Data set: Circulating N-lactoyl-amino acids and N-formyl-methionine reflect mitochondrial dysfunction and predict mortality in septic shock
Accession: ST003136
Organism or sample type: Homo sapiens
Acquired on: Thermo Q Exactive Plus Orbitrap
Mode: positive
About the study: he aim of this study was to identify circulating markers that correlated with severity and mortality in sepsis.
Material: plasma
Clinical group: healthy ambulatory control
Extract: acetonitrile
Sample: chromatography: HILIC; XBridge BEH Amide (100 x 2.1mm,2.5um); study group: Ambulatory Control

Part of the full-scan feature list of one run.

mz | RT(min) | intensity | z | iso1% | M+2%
137.095 | 1.40 | 1.0e6 | - | - | -
111.055 | 1.40 | 3.3e5 | - | - | -
87.055 | 1.40 | 2.7e5 | - | - | -
75.055 | 1.40 | 2.4e5 | - | - | -
114.066 | 1.40 | 2.0e5 | - | - | -
169.085 | 1.40 | 1.5e5 | - | - | -
135.066 | 1.40 | 1.0e5 | - | - | -
140.107 | 1.42 | 4.3e5 | - | - | -
104.071 | 1.42 | 3.8e5 | - | - | -
89.071 | 1.42 | 1.3e5 | - | - | -
146.980 | 1.44 | 9.2e5 | - | - | -
279.232 | 1.44 | 7.6e5 | - | - | -
110.060 | 1.44 | 6.2e5 | - | - | -
142.123 | 1.44 | 3.7e5 | - | - | -
299.258 | 1.44 | 3.3e5 | - | - | -
271.227 | 1.44 | 1.3e5 | - | - | -
171.102 | 1.44 | 7.7e4 | - | - | -
188.165 | 1.46 | 9.9e5 | - | - | -
170.154 | 1.46 | 9.6e5 | - | - | -
284.116 | 1.46 | 8.6e5 | - | - | -
283.108 | 1.46 | 7.6e5 | - | - | -
854.570 | 1.46 | 5.0e5 | - | - | -
299.138 | 1.46 | 4.5e5 | - | - | -
89.840 | 1.46 | 3.8e5 | - | - | -
146.060 | 1.46 | 2.4e5 | - | - | -
186.149 | 1.46 | 1.8e5 | - | - | -
149.117 | 1.48 | 1.0e6 | - | - | -
816.590 | 1.48 | 1.0e6 | 1 | 61 | -
80.049 | 1.48 | 9.4e5 | - | - | -
325.248 | 1.48 | 4.2e5 | - | - | -
363.216 | 1.48 | 4.0e5 | - | - | -
858.598 | 1.48 | 2.8e5 | - | - | -
828.550 | 1.48 | 2.7e5 | - | - | -
846.636 | 1.48 | 2.7e5 | 1 | 77 | -
300.134 | 1.48 | 2.1e5 | - | - | -
595.493 | 1.48 | 1.6e5 | - | - | -
862.632 | 1.48 | 1.1e5 | - | - | -
89.952 | 1.50 | 9.7e5 | - | - | -
822.635 | 1.50 | 9.2e5 | 1 | 51 | -
86.726 | 1.50 | 8.1e5 | - | - | -
92.731 | 1.50 | 7.1e5 | - | - | -
88.288 | 1.50 | 6.7e5 | - | - | -
748.527 | 1.50 | 6.5e5 | - | - | -
174.149 | 1.50 | 6.5e5 | - | - | -
85.173 | 1.50 | 6.4e5 | - | - | -
776.559 | 1.50 | 5.9e5 | 1 | 36 | -
85.397 | 1.50 | 5.0e5 | - | - | -
848.652 | 1.50 | 4.3e5 | 1 | 65 | -
774.543 | 1.50 | 4.0e5 | - | - | -
840.622 | 1.50 | 3.5e5 | - | - | -
84.282 | 1.50 | 3.5e5 | - | - | -
92.843 | 1.50 | 3.3e5 | - | - | -
88.399 | 1.50 | 3.3e5 | - | - | -
778.574 | 1.50 | 3.0e5 | - | - | -
825.617 | 1.50 | 2.7e5 | - | - | -
85.285 | 1.50 | 2.6e5 | - | - | -
754.571 | 1.50 | 2.5e5 | - | - | -
85.508 | 1.50 | 2.1e5 | - | - | -
88.507 | 1.50 | 2.0e5 | - | - | -
874.667 | 1.50 | 1.9e5 | - | - | -
876.682 | 1.50 | 1.8e5 | - | - | -
750.544 | 1.52 | 1.0e6 | 1 | 50 | -
87.509 | 1.52 | 9.4e5 | - | - | -
89.615 | 1.52 | 7.6e5 | - | - | -
778.537 | 1.52 | 6.7e5 | 1 | 61 | -
98.984 | 1.52 | 6.7e5 | - | - | -
740.558 | 1.52 | 2.9e5 | - | - | -
195.639 | 1.52 | 2.3e5 | - | - | -
90.400 | 1.52 | 1.9e5 | - | - | -
738.542 | 1.52 | 1.9e5 | - | - | -
754.538 | 1.54 | 1.1e6 | 1 | 54 | -
764.522 | 1.54 | 6.2e5 | 1 | 30 | -
724.526 | 1.54 | 5.6e5 | 1 | 61 | -
87.285 | 1.54 | 4.7e5 | - | - | -
86.096 | 1.54 | 4.2e5 | - | - | -
184.068 | 1.54 | 4.2e5 | - | - | -
135.117 | 1.54 | 1.1e5 | - | - | -
770.567 | 1.56 | 1.0e6 | 1 | 59 | -
752.558 | 1.56 | 9.2e5 | 1 | 61 | -
137.071 | 1.56 | 7.0e5 | - | - | -
84.060 | 1.56 | 5.0e5 | - | - | -
189.639 | 1.56 | 4.8e5 | 2 | 23 | -
824.650 | 1.56 | 3.7e5 | - | - | -
740.523 | 1.56 | 3.5e5 | - | - | -
431.316 | 1.56 | 3.4e5 | - | - | -
726.543 | 1.56 | 3.2e5 | - | - | -
749.531 | 1.56 | 2.7e5 | - | - | -
716.558 | 1.56 | 2.6e5 | - | - | -
85.841 | 1.56 | 2.6e5 | - | - | -
82.506 | 1.56 | 2.4e5 | - | - | -
189.890 | 1.56 | 2.3e5 | - | - | -
755.575 | 1.56 | 1.5e5 | - | - | -
71.072 | 1.56 | 1.2e5 | - | - | -
211.144 | 1.58 | 7.9e5 | - | - | -
718.573 | 1.58 | 7.1e5 | 1 | 35 | -
130.065 | 1.58 | 6.6e5 | - | - | -
135.101 | 1.58 | 4.3e5 | - | - | -
704.523 | 1.58 | 4.0e5 | - | - | -
798.632 | 1.58 | 3.8e5 | - | - | -
90.289 | 1.58 | 3.8e5 | - | - | -
84.731 | 1.58 | 3.5e5 | - | - | -
81.393 | 1.58 | 2.8e5 | - | - | -
87.622 | 1.58 | 2.4e5 | - | - | -
717.560 | 1.58 | 2.1e5 | - | - | -
203.081 | 1.58 | 1.9e5 | - | - | -
191.081 | 1.58 | 1.7e5 | - | - | -
81.617 | 1.58 | 1.7e5 | - | - | -
767.543 | 1.58 | 1.7e5 | - | - | -
178.086 | 1.58 | 1.5e5 | - | - | -
82.730 | 1.58 | 1.4e5 | - | - | -
98.984 | 1.60 | 7.1e5 | - | - | -
196.085 | 1.60 | 6.9e5 | - | - | -
256.300 | 1.60 | 3.4e5 | - | - | -
720.553 | 1.60 | 3.2e5 | - | - | -
720.588 | 1.60 | 2.8e5 | - | - | -
204.159 | 1.60 | 2.3e5 | - | - | -
796.525 | 1.60 | 1.6e5 | - | - | -
132.044 | 1.60 | 1.6e5 | - | - | -
140.011 | 1.60 | 1.5e5 | - | - | -
172.097 | 1.60 | 9.2e4 | - | - | -
757.621 | 1.62 | 1.0e6 | - | - | -
727.574 | 1.62 | 9.9e5 | - | - | -
904.590 | 1.62 | 7.5e5 | - | - | -
809.648 | 1.62 | 7.5e5 | - | - | -
816.621 | 1.62 | 6.9e5 | 1 | 56 | -
125.000 | 1.62 | 6.7e5 | - | - | -
647.512 | 1.62 | 5.4e5 | - | - | -
677.549 | 1.62 | 5.3e5 | - | - | -
396.311 | 1.62 | 3.9e5 | - | - | -
197.128 | 1.62 | 3.4e5 | - | - | -
494.360 | 1.62 | 3.4e5 | - | - | -
429.377 | 1.62 | 3.3e5 | - | - | -
75.059 | 1.62 | 3.0e5 | - | - | -
592.470 | 1.62 | 2.9e5 | - | - | -
386.326 | 1.62 | 2.2e5 | - | - | -
593.473 | 1.62 | 2.0e5 | - | - | -
156.102 | 1.62 | 1.7e5 | - | - | -
590.453 | 1.62 | 1.4e5 | - | - | -
167.107 | 1.62 | 1.4e5 | - | - | -
422.327 | 1.62 | 1.4e5 | - | - | -
372.311 | 1.64 | 8.0e5 | - | - | -
538.386 | 1.64 | 4.9e5 | - | - | -
552.402 | 1.64 | 4.7e5 | - | - | -
506.361 | 1.64 | 4.5e5 | - | - | -
199.001 | 1.64 | 3.8e5 | - | - | -
818.637 | 1.64 | 3.7e5 | - | - | -
394.295 | 1.64 | 3.4e5 | - | - | -
466.329 | 1.64 | 3.4e5 | - | - | -
844.652 | 1.64 | 2.9e5 | - | - | -
842.636 | 1.64 | 2.4e5 | - | - | -
125.071 | 1.64 | 2.2e5 | - | - | -
158.117 | 1.64 | 2.0e5 | - | - | -
330.246 | 1.64 | 1.9e5 | - | - | -
124.076 | 1.64 | 1.8e5 | - | - | -
408.311 | 1.64 | 1.6e5 | - | - | -
132.048 | 1.64 | 1.6e5 | - | - | -
358.295 | 1.66 | 1.0e6 | - | - | -
548.370 | 1.66 | 8.2e5 | 1 | 32 | -
582.423 | 1.66 | 6.0e5 | 1 | 29 | -
536.371 | 1.66 | 3.5e5 | - | - | -
464.313 | 1.66 | 1.8e5 | - | - | -
131.090 | 1.66 | 1.7e5 | - | - | -
80.049 | 1.68 | 7.2e5 | - | - | -
580.409 | 1.68 | 5.4e5 | - | - | -
271.242 | 1.68 | 2.1e5 | - | - | -
602.393 | 1.68 | 1.9e5 | - | - | -
104.107 | 1.70 | 9.1e5 | - | - | -
366.264 | 1.70 | 2.8e5 | - | - | -
566.322 | 1.70 | 2.7e5 | - | - | -
560.311 | 1.70 | 2.6e5 | - | - | -
438.298 | 1.70 | 2.1e5 | - | - | -
104.106 | 1.70 | 1.9e5 | - | - | -
166.062 | 1.70 | 1.1e5 | - | - | -
179.128 | 1.70 | 9.4e4 | - | - | -
578.392 | 1.72 | 9.4e5 | 1 | 26 | -
124.083 | 1.72 | 5.6e5 | - | - | -
302.215 | 1.72 | 5.1e5 | - | - | -
504.310 | 1.72 | 3.5e5 | - | - | -
780.455 | 1.72 | 3.4e5 | 1 | 38 | -
478.333 | 1.72 | 3.2e5 | - | - | -
528.309 | 1.72 | 3.1e5 | - | - | -
86.096 | 1.72 | 2.7e5 | - | - | -
989.656 | 1.72 | 2.3e5 | - | - | -
130.083 | 1.72 | 2.1e5 | - | - | -
200.997 | 1.72 | 1.6e5 | - | - | -
495.963 | 1.72 | 1.5e5 | - | - | -
124.334 | 1.72 | 1.4e5 | - | - | -
416.316 | 1.74 | 3.4e5 | - | - | -
504.344 | 1.74 | 1.7e5 | - | - | -
516.306 | 1.74 | 1.7e5 | - | - | -
157.975 | 1.74 | 6.3e4 | - | - | -
330.264 | 1.76 | 3.1e5 | - | - | -
72.081 | 1.76 | 3.0e5 | - | - | -
204.159 | 1.76 | 6.7e4 | - | - | -
329.005 | 1.76 | 6.7e4 | - | - | -
173.071 | 1.78 | 2.5e5 | - | - | -
132.102 | 1.78 | 1.8e5 | - | - | -
500.276 | 1.78 | 1.4e5 | - | - | -
129.066 | 1.78 | 7.0e4 | - | - | -
195.113 | 1.80 | 3.9e5 | - | - | -
